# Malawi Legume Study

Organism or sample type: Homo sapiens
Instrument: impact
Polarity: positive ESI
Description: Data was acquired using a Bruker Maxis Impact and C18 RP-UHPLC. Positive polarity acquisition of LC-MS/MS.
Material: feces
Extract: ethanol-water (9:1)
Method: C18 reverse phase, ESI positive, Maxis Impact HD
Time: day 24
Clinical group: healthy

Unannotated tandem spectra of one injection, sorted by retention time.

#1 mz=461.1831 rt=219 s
461.1877 100
325.0974 12
349.8404 11
445.8508 10
257.9913 10
155.0805 10
227.0614 10
388.2088 9
282.0731 9
384.1394 9
86.9884 8
229.0320 8
229.1150 8
235.0811 8
275.0871 8
299.0109 8
323.0899 8
346.0648 8
388.1643 8
359.0452 8
393.6668 8
441.2178 8

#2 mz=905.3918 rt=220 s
905.3937 100
489.1986 6
325.1051 5
327.1281 5
541.0751 5
750.7120 5
903.3577 4
598.1940 4
611.2316 4
741.4465 4
475.1907 4
568.6616 4
624.6134 4
433.1431 4
455.0039 4
837.8790 4
893.1600 4
139.0615 4
620.0958 4
133.0198 4
538.9620 3
567.0943 3

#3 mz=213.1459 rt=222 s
213.1483 100
84.9610 13
193.0625 9
148.9791 9
131.9303 8
199.0072 8
100.0842 8
178.1161 8
165.0429 7
114.9539 7
201.0970 7
121.0639 6
155.0339 6
197.0032 6
143.9951 6
210.9464 6
158.0952 6
198.1370 6
150.9945 6
149.0968 5
147.0331 5
167.0247 5

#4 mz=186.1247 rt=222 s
163.1150 100
181.1282 14
75.0298 13
145.0991 12
164.1248 11
126.0552 10
161.0994 10
153.0217 9
117.0733 9
147.0410 8
169.1224 8
181.0126 8
163.0894 8
165.1161 8
171.0203 8
183.1353 7
127.0948 7
147.1044 7
99.0619 7
163.0016 7
154.9595 6
128.0970 6

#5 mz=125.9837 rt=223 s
84.9595 100
102.9706 14
99.0423 8
115.0282 7
84.0521 7
85.0397 6
109.0485 4

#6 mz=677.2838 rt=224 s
319.1292 100
301.1174 95
337.1346 84
259.1096 55
320.1327 37
309.1257 24
338.1443 23
204.0641 21
302.1147 17
659.2889 16
522.2305 15
677.2821 15
389.0735 10
449.9125 10
214.0886 9
528.2074 9
202.0837 9
387.0226 9
410.0395 9
495.8629 9
564.5562 9
661.3026 9

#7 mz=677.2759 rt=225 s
337.1403 100
319.1304 60
259.1127 27
301.1170 18
522.2283 17
338.1436 17
677.2708 15
646.1912 14
229.0965 14
204.0706 12
674.2137 12
320.1443 11
260.1169 10
529.2621 9
412.9767 9
161.0472 8
302.1214 8
309.1285 8
319.1949 8
337.0640 8
659.2836 8
316.0555 7

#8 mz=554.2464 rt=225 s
554.2489 100
500.2052 24
518.2206 23
461.5602 14
410.3694 13
413.0027 11
454.9215 11
319.9801 11
538.3689 10
439.1225 10
257.9669 10
502.2231 10
233.0929 9
363.0664 9
539.2702 9
225.0485 8
343.1121 8
408.1767 8
141.0910 8
161.1176 8
194.9559 8
386.0565 8

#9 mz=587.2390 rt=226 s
343.1660 100
344.1700 12
466.2318 6
467.2430 6
211.1230 4
325.1438 3
269.1267 3
283.1475 2
464.2231 2
284.1471 2
225.1403 2
422.1587 1
178.0911 1
212.1313 1
164.0743 1
299.1382 1

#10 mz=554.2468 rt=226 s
554.2457 100
500.2185 14
519.2285 12
293.1476 10
340.0985 7
420.4018 7
267.1715 7
430.2108 6
478.7928 6
81.0629 6
520.4529 6
537.2297 6
506.7764 5
426.2111 5
535.2367 5
552.4139 5
226.1639 5
363.1542 5
491.2775 5
518.2232 5
137.0587 5
143.1228 5

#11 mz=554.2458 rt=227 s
554.2421 100
518.2255 22
536.2414 21
520.2158 10
297.9349 10
368.0748 10
432.7482 9
406.1480 9
462.5519 9
151.9796 9
195.0677 9
329.0912 9
257.9229 8
517.2695 8
526.2659 8
536.1985 8
243.1261 7
353.0869 7
116.0672 7
460.3516 7
500.2113 7
308.1808 7

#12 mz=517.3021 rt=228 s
462.2676 100
480.2786 33
337.2544 29
463.2703 18
498.2853 17
126.0227 14
482.2856 9
464.2669 9
481.2907 9
515.2776 8
213.1659 8
480.2335 8
368.2007 7
145.1000 7
157.1024 7
185.1320 6
208.0654 6
454.0415 6
463.2271 5
393.0858 4
179.9767 4
227.1432 4

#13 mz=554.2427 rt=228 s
554.2443 100
536.2365 18
262.9791 14
537.2314 13
345.0791 13
146.1391 12
284.0437 12
493.0933 12
293.0669 11
203.0221 11
466.6681 11
502.2478 11
461.5188 10
500.2095 10
298.0421 10
328.0101 10
518.2315 10
501.2284 9
518.2043 9
252.9372 9
325.0721 9
401.8631 9

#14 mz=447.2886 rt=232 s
427.1970 100
389.0230 87
171.1554 82
229.1303 76
334.9661 76
240.8960 73
228.1669 69
98.9597 67
138.0901 64
224.0808 64
157.0958 62
219.1376 62
277.0138 62
371.0332 62
379.3732 62
392.0327 60
74.9311 58
424.1577 58
127.0377 56
133.0647 56
137.0496 53
351.0691 53

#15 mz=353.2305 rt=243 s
353.2328 100
129.1073 8
203.1096 8
307.1366 8
254.2009 8
298.9213 7
349.1733 7
155.0866 7
282.1745 7
195.0711 7
325.8806 7
351.2175 7
153.9820 6
202.0126 6
214.1676 6
129.0260 6
159.0059 6
304.0739 6
309.2571 6
335.0358 6
320.0023 6
335.6517 6

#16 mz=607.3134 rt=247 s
166.0836 100
291.1720 72
607.3083 62
148.0743 52
605.3018 19
180.1006 18
273.1324 12
273.1637 11
470.2289 10
305.1492 10
303.1632 10
588.2899 9
299.1388 9
357.1500 9
480.2225 9
211.0934 8
519.9604 8
105.0634 8
540.2489 8
411.9773 8
457.2738 8
298.1425 8

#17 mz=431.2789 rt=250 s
431.2798 100
173.1266 14
223.0634 12
374.9829 10
214.1674 8
415.1877 8
241.2012 8
125.0948 7
208.0997 7
389.0867 7
398.2360 7
109.1066 7
166.9046 7
355.2594 7
175.1138 7
181.0875 6
216.9133 6
378.1328 6
193.0679 6
322.1630 6
334.0180 6
115.0564 6

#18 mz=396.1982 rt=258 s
289.1538 100
290.1517 33
229.1353 32
396.2036 27
394.1859 15
107.0483 14
306.9901 13
316.6863 12
337.1008 11
360.0274 11
269.1019 11
148.0207 10
199.0893 10
311.1557 10
145.1002 10
198.0880 9
380.1411 9
119.0863 9
279.1152 9
337.2073 9
202.0992 9
289.0670 9

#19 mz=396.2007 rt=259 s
289.1543 100
290.1649 22
384.6728 17
337.1076 16
229.1344 12
256.9092 12
260.1128 11
312.9107 11
197.9466 11
394.4754 10
230.1275 10
377.3244 10
292.0348 9
246.0186 9
274.1293 9
293.1138 9
174.0896 9
291.1634 9
391.0285 9
239.1361 8
363.4037 8
364.0498 8

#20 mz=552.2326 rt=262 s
529.2125 100
413.2355 44
431.2499 39
530.2161 32
395.2291 28
494.2007 24
414.2417 19
511.2001 18
493.1878 15
512.2125 14
163.1550 12
136.9193 9
269.1234 8
432.2483 8
552.2356 7
513.2117 7
529.1412 7
531.2014 7
272.9949 7
547.1972 7
495.0435 7
256.1107 6

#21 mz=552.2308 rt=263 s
529.2157 100
413.2317 34
530.2198 31
395.2265 28
431.2422 24
511.2027 16
414.2416 15
493.1967 15
512.2075 9
154.9314 8
335.0349 8
411.2312 7
530.1614 7
531.2253 7
429.2445 7
149.1326 6
399.0834 6
175.1534 6
136.9232 5
391.9303 5
397.1313 5
494.1993 5

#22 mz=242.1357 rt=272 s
233.1319 100
242.1351 77
224.1264 77
215.1177 14
81.0696 13
197.1064 10
196.0907 9
170.0782 9
206.1132 8
169.0703 8
105.0695 7
175.0305 6
233.2620 6
239.1030 5
176.0764 5
185.0515 5
190.0876 5
227.1791 5
158.0205 5
166.1811 5
179.0803 5
203.1054 5

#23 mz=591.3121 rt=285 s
343.1645 100
303.1707 40
180.1019 37
591.3163 37
344.1710 13
466.2367 11
464.2096 11
468.2507 11
181.1098 8
588.2823 7
346.1913 7
583.6073 7
271.1501 6
469.2336 5
550.2847 5
463.1283 5
508.7237 4
553.7509 4
574.2835 4
245.1125 4
301.1592 4
340.1463 4

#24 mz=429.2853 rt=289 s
429.2839 100
289.1112 10
189.1281 9
302.1878 8
378.9494 8
211.0025 8
406.1800 8
262.1867 7
288.1385 7
348.1581 7
359.2717 7
427.3198 7
133.0898 6
226.9558 6
249.0124 6
413.3279 6
250.9352 6
268.0522 6
410.0271 6
419.9625 6
278.9899 6
322.6985 6

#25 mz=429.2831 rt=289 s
429.2829 100
413.3038 13
213.1608 13
387.2306 8
413.2708 7
375.9550 7
385.9025 7
253.1936 6
283.1322 6
344.1171 6
203.1412 6
304.1122 5
420.0358 5
98.9844 5
192.9937 5
209.0583 5
230.1264 5
295.8717 5
365.8430 5
375.0109 5
405.0265 5
418.7448 5

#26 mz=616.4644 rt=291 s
245.9369 100
331.9575 78
248.9190 67
290.9282 65
274.9342 62
540.0100 57
243.9422 56
269.9370 53
212.9188 52
117.0918 47
558.0173 47
511.2323 42
205.9707 41
210.9230 40
246.9238 40
599.4487 40
183.9537 39
613.0597 39
115.0753 38
353.9583 38
132.8497 37
611.0847 36

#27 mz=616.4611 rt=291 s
274.9314 100
247.9334 90
245.9345 76
289.9433 76
616.4586 73
455.9821 66
329.9570 63
175.1343 60
267.9391 57
287.9539 56
308.9391 56
210.9240 53
290.9164 51
599.4363 51
233.1734 50
540.0075 50
418.9816 48
117.0888 45
552.0448 45
331.9579 44
333.9445 41
440.6569 41

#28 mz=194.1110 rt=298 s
135.0431 100
179.0087 36
159.9909 29
149.1182 22
164.0043 20
169.9856 17
177.0540 16
98.9852 14

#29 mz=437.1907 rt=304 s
437.1957 100
330.6569 9
243.9052 8
169.0235 7
377.0094 7
272.9647 7
398.7463 7
414.1539 7
133.0616 6
156.0697 6
362.0487 6
233.0379 6
339.2220 6
365.1521 6
236.8498 6
271.0189 6
276.9576 6
312.0696 6
189.1218 6
201.1671 6
271.8875 6
322.4016 6

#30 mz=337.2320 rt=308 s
111.0794 100
301.1069 95
169.0003 85
205.0447 85
314.2177 79
331.2180 79
154.9707 77
333.8428 77
199.0894 72
289.2093 72
317.1367 72
181.9844 69
253.0715 69
313.1969 62
193.1224 59
332.9236 59
115.0547 51
81.0555 44

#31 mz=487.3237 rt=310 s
487.3262 100
162.1151 20
433.4810 15
195.0153 13
485.2835 13
449.2691 11
447.2245 11
448.2397 11
139.0786 9
449.1891 9
250.9334 9
484.3267 9
233.0285 8
269.9147 8
151.0650 7
308.8300 7
371.8890 7
387.8185 7
277.0575 7
324.1483 7
485.3188 7
109.0982 7

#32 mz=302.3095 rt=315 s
302.3091 100
234.9231 10
263.9591 10
234.8797 9
285.2928 9
230.1622 9
181.9324 9
200.0450 9
269.9669 9
255.2319 8
292.0213 8
120.0675 8
84.9595 7
220.0253 7
105.0293 7
206.9171 7
265.1935 7
189.0565 6
239.0012 6
254.9217 6
280.2613 6
282.2397 6

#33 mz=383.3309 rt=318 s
123.1136 100
147.1193 87
365.3173 80
381.2064 72
171.0097 53
215.1740 52
330.0130 50
358.2073 50
244.2090 48
377.0110 48
381.1605 47
218.0086 45
274.9276 43
333.8706 43
373.1044 43
81.0703 42
197.0581 42
192.1056 40
249.1471 40
259.1228 40
261.2233 40
297.2000 40

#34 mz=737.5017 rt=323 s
737.5041 100
299.0931 8
588.0143 7
489.0697 6
176.1073 5
184.0750 5
447.1192 5
686.3216 5
297.9912 5
365.8010 5
530.8647 5
86.0992 5
253.1242 5
368.0551 5
280.9872 5
698.5324 5
603.1569 4
372.0509 4
424.9338 4
462.9901 4
476.8647 4
604.6511 4

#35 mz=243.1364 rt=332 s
243.1370 100
218.9323 12
211.0369 9
163.0076 8
200.1061 7
209.0490 6
215.0216 6
88.0348 6
86.9719 5

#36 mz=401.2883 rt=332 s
401.2904 100
399.3143 14
126.9189 10
233.2355 8
271.9219 8
115.9535 7
367.0367 7
133.0634 7
367.0010 6
365.1658 6
346.9465 6
357.0096 6
245.9729 5
309.2798 5
366.2979 5
181.0812 5
186.9876 5
101.0728 5
383.3258 5
143.0683 5
159.0113 5
179.0033 5

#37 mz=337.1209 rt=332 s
85.0171 100
171.9174 89
222.9743 84
99.9863 82
133.0818 74
162.9587 74
300.1246 71
181.1202 66
196.1272 66
249.3061 63
318.0864 58
89.0595 53
135.1038 53
202.8524 53
278.1151 53
335.2215 53
284.8947 50
323.0147 47
332.3246 47
264.9271 45
320.1191 45
223.1125 42

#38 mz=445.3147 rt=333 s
445.3121 100
419.1792 11
227.9695 8
161.1415 7
321.0834 7
420.1718 7
292.0247 7
305.0319 7
306.2705 7
145.0075 7
363.9203 6
443.3031 6
349.2839 6
148.0627 6
257.1954 6
350.1685 6
438.9960 6
443.2046 6
115.0030 5
411.1562 5
407.0517 5
415.2196 5

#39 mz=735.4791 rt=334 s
735.4847 100
211.1598 9
679.5115 9
125.0858 9
550.4700 9
622.0380 9
689.0972 9
719.2755 9
438.1845 8
703.5932 8
381.2102 8
570.7799 8
227.0949 7
251.0730 7
688.1487 7
320.6769 7
350.3126 7
669.8992 7
466.8755 7
645.4391 7
313.2818 7
404.0437 7

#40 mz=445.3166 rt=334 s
445.3109 100
409.0218 12
85.1038 11
395.3704 10
401.2261 9
310.0183 9
212.8841 9
442.3391 9
317.0383 8
379.0541 8
403.0738 8
421.0986 8
244.1265 8
392.0421 8
393.0930 8
150.0477 7
210.9011 7
278.9789 7
216.9649 7
401.0212 7
414.2024 7
426.1960 7

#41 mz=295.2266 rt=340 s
295.2241 100
255.2331 12
265.1712 11
250.9368 10
162.1980 9
196.1771 8
237.1552 7
255.1728 7
265.0948 7
270.1696 7
217.9784 7
209.1640 6
179.0698 6
256.1534 6
259.1629 6
131.0474 6
169.0579 6
169.1072 6
237.1056 6
256.2313 5
145.1003 5
198.1086 5

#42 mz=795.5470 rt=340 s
795.5455 100
85.0311 3
791.5837 3
735.8962 3
502.0961 2
318.9808 2
158.0224 2
331.0898 2
792.5204 2
162.9704 2
379.8499 2
614.9317 2
793.5797 2
644.0308 2
171.0797 2
226.9678 2
275.7960 2
585.1833 2
660.3359 2
118.0959 2
184.0750 2
242.9491 2

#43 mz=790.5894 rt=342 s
790.5936 100
124.9982 85
258.8943 54
169.0371 52
140.0720 51
386.7889 51
637.0495 51
662.0332 51
334.0729 48
640.0870 48
474.8808 43
115.0691 42
693.7665 40
184.0697 38
291.2167 38
123.1175 37
407.3148 37
714.6075 37
164.0457 35
256.2106 35
431.2771 35
579.2095 35

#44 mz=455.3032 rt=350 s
313.2741 100
314.2779 25
282.2780 9
123.1146 5
137.1332 4
315.2893 4
313.1929 4
453.1905 3
223.0660 3
151.1393 3
407.0593 3
85.1009 3
95.0852 3
98.9853 2
140.0706 2
409.0333 2
283.2788 2
452.4266 2
413.3081 2
245.0869 2
353.1779 2
156.9864 2

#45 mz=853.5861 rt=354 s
853.5883 100
850.6417 10
476.2849 9
263.0034 8
172.9923 8
811.8502 8
759.2629 7
788.9948 7
801.1075 7
138.0545 7
228.9835 6
271.0842 6
140.0665 6
471.0196 6
213.0145 5
460.1706 5
488.1307 5
252.1316 5
549.5404 5
706.9482 5
779.7294 5
809.0782 5

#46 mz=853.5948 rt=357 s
853.5902 100
449.2071 5
289.1002 4
149.0993 4
323.1336 4
535.1318 4
848.9282 4
257.0958 4
407.0953 4
548.2014 4
644.1602 3
851.5385 3
196.9550 3
329.1534 3
851.2814 3
268.0522 3
293.1622 3
378.9612 3
489.0872 3
728.7305 3
87.0430 3
274.9781 3

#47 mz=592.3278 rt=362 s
301.1559 100
343.1671 52
466.2353 44
302.1597 30
180.1018 29
303.1676 26
590.3036 20
592.3210 18
589.3031 16
274.1680 15
299.1277 13
343.1088 12
344.1728 11
431.1919 11
272.8609 11
442.2191 11
522.5080 10
547.5609 10
561.6712 10
214.1606 10
437.2093 10
436.0995 9

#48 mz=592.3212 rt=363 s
301.1561 100
343.1699 38
466.2317 35
303.1741 29
592.3239 28
302.1564 17
304.1837 17
299.1406 15
344.1629 13
589.3040 13
181.1061 13
300.1429 11
345.1765 10
590.3550 10
283.1445 9
104.1036 9
296.2238 8
298.0320 8
369.8953 8
180.0963 8
257.1665 8
210.0933 7

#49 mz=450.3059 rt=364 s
313.2781 100
450.3003 18
436.2831 14
83.0844 13
282.2822 11
278.2890 9
209.0771 9
389.0497 7
155.0029 6
241.2116 6
280.2902 6
411.1841 6
140.0869 6
283.2800 6
433.3513 6
393.2402 6
447.2949 6
205.0399 6
239.2421 6
243.1388 6
292.0018 6
347.0650 6

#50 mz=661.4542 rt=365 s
661.4542 100
113.0644 15
463.8941 12
476.1510 12
518.2725 12
442.0150 11
620.5386 11
469.1738 10
617.3018 10
567.3563 9
136.9223 9
477.9223 9
233.1806 8
331.2123 8
474.0151 8
597.2109 8
438.2018 8
617.0590 8
532.8756 7
170.0812 7
180.9797 7
232.8930 7

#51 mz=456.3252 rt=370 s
313.2755 100
454.2943 41
314.2747 28
436.2802 25
282.2766 16
216.0606 9
173.0182 6
85.1004 5
432.5211 5
283.2798 4
282.2482 4
369.2677 4
233.1760 4
163.1208 4
98.9847 3
341.1996 3
395.2547 3
198.0621 3
117.0989 3
186.1223 3
355.1588 3
393.1832 3

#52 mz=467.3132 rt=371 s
467.3143 100
327.2903 25
427.0187 18
397.2664 15
328.2977 13
389.3203 12
392.0684 12
464.6749 12
216.9797 10
309.8453 10
140.0652 9
270.9553 9
145.0812 9
345.1517 9
412.0526 9
435.7819 9
444.2151 9
215.1261 8
269.8863 8
464.2913 8
183.1186 8
193.0648 8

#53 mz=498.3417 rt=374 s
496.3409 100
184.0744 74
104.1070 32
498.3481 10
125.0006 7
478.3318 7
185.0787 6
86.0965 4
258.1115 3
313.2725 3
459.2520 2
166.0574 2
285.1179 1
398.2160 1
496.1560 1
339.2883 1
217.1151 1
493.8145 1
496.2279 1
167.9803 1
470.0306 1
311.2580 1

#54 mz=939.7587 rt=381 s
639.4913 100
357.2343 42
640.4941 39
339.2226 37
375.2442 21
345.2400 17
641.4967 11
340.2271 8
321.2127 8
358.2372 8
376.2491 4
322.2153 2
642.4921 1
380.2522 1
645.5082 1
346.2381 1
361.2261 1
359.2385 1

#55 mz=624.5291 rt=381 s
323.2578 100
622.0328 30
324.2613 15
540.0143 2
331.9548 2
323.1866 2
287.9464 2
325.2567 2
558.0215 2
245.9398 1
341.2552 1
455.9887 1
477.9928 1

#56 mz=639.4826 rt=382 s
639.4905 100
339.2231 90
357.2338 87
375.2374 21
340.2268 21
358.2390 16
321.2107 10
376.2473 8
322.2159 8
337.1028 6
345.2304 4
169.1096 4
341.2189 4
233.1570 3
251.1325 3
604.4181 3
278.9940 3
330.7119 2
340.1823 2
489.8722 2
623.5148 2
332.1627 2

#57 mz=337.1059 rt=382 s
337.1070 100
174.1092 5
110.9758 4
290.2618 4
335.1727 4
127.0355 3
213.2233 3
311.2713 3
321.1861 3
167.1764 3
299.7329 3
164.8775 2
289.1366 2
181.1551 2

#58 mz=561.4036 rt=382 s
561.4000 100
375.2445 8
519.1574 8
530.1988 7
252.0781 7
494.3203 6
393.2012 6
168.0852 6
261.1099 6
323.2558 6
340.8836 6
355.1889 6
399.2536 6
559.3183 5
139.0756 5
469.0165 5
472.9900 5
140.0742 5
269.2422 5
376.2522 5
103.0347 4
255.9387 4

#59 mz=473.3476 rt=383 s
473.3488 100
357.2336 9
117.0916 8
375.2520 5
289.0293 5
457.3853 4
441.2530 4
175.1380 4
147.0721 4
175.0729 3
337.2993 3
345.2358 3
123.0450 3
195.0119 3
287.1683 3
380.2101 3
381.2135 3
339.2345 3
209.1841 3
222.0888 3
321.2027 3
398.1931 3

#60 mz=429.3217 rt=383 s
429.3221 100
358.2304 6
426.3539 5
321.2140 4
339.2183 4
373.1539 4
298.9790 4
375.2402 4
222.0081 3
409.1154 3
345.2247 3
340.2240 3
85.0279 3
167.0239 3
263.0854 3
324.0482 3
361.2363 3
343.2097 3
415.2691 3
427.2794 3
181.0957 3
228.9795 3

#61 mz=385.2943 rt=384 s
385.2891 100
375.2382 24
107.0874 14
301.1708 12
357.2347 11
82.9447 10
383.2956 9
137.1290 9
139.9750 9
190.1691 9
324.2625 9
336.9560 9
245.1374 8
367.2501 8
201.1621 8
342.0994 8
372.7850 8
242.0235 7
318.0120 7
340.3241 7
358.2538 7
307.1765 7

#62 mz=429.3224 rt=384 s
429.3214 100
357.2335 10
263.2212 9
379.2421 7
339.2252 6
149.0931 6
233.1150 6
317.1889 6
398.7223 4
139.1283 4
142.0015 4
185.1328 4
234.1489 4
246.9882 4
374.2100 4
384.9669 4
407.1735 4
80.9456 4
427.2132 4
85.0305 4
151.0792 4
354.7186 3

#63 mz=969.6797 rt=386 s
969.6682 100
835.7877 13
180.0193 11
275.1898 11
859.9186 9
518.0477 9
754.6448 8
232.2132 8
796.0029 8
928.8989 8
195.0202 7
300.9135 7
87.0439 7
282.1485 7
956.7249 7
104.1011 7
117.0783 7
258.1466 7
740.7810 7
238.0786 7
690.1254 7
410.9345 6
